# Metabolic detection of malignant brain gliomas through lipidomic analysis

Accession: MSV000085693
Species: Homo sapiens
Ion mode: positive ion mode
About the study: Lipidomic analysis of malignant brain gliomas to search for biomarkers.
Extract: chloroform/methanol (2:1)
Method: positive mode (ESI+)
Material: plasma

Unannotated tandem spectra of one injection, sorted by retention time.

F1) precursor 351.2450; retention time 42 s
# Peak m/z	abundance
351.2454	0.294
293.0409	0.187
292.1454	0.331
291.0449	0.696
186.9122	0.189
164.9304	1.000
98.9196	0.360
96.9225	0.720
82.9457	0.314
80.9486	0.489

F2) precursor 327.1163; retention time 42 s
# Peak m/z	abundance
198.8628	0.045
164.9303	0.329
144.0634	0.026
142.9483	0.029
140.9038	0.031
90.9773	0.030
82.9457	0.635
80.9486	1.000
60.0565	0.218
59.0613	0.340

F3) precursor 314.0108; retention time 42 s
# Peak m/z	abundance
314.0108	0.921
296.0003	0.851
204.9912	0.103
182.0248	0.280
164.9303	0.107
136.9647	0.801
135.9808	0.218
82.9457	0.494
80.9486	1.000
62.9826	0.165

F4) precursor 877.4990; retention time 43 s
# Peak m/z	abundance
877.4989	1.000
450.7191	0.036
324.7910	0.028
322.7936	0.034
206.8759	0.031
198.8626	0.035
196.8651	0.052
164.9306	0.036
82.9457	0.064
80.9486	0.324

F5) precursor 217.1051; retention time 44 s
# Peak m/z	abundance
217.1051	1.000
90.9775	0.021
80.9486	0.146
59.0613	0.161

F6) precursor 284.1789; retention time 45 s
# Peak m/z	abundance
284.1790	1.000
243.1109	0.134
164.9308	0.047
158.9646	0.041
115.0218	0.220
98.9197	0.049
96.9226	0.047
90.9773	0.086
87.0270	0.033
80.9486	0.673

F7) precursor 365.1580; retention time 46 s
# Peak m/z	abundance
365.1584	1.000
306.0449	0.086
206.8764	0.079
186.0744	0.172
181.0953	0.129
180.9908	0.084
164.9306	0.071
96.9226	0.066
82.9457	0.125
80.9486	0.835

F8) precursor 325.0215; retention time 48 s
# Peak m/z	abundance
325.0210	0.091
284.1785	0.033
251.1261	0.030
209.0791	0.020
193.0840	0.078
82.9457	0.048
80.9486	0.231
60.0565	0.197
59.0613	1.000

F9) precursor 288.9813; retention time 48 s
# Peak m/z	abundance
288.9812	0.143
162.0766	0.136
148.0569	0.042
147.0532	1.000
80.9486	0.107

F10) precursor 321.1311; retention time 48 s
# Peak m/z	abundance
321.1314	1.000
280.0433	0.042
279.0397	0.149
187.0575	0.019
186.0734	0.026
135.0034	0.005
120.9660	0.006
80.9486	0.016

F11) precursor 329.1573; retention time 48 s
# Peak m/z	abundance
329.1569	0.037
288.9813	0.392
162.0766	0.149
147.0531	1.000

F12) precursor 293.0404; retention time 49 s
# Peak m/z	abundance
293.0412	1.000
235.1309	0.073
210.8699	0.081
164.9308	0.031
140.1073	0.029
138.0917	0.037
98.9199	0.021
96.9227	0.036
82.9457	0.373
80.9487	0.218
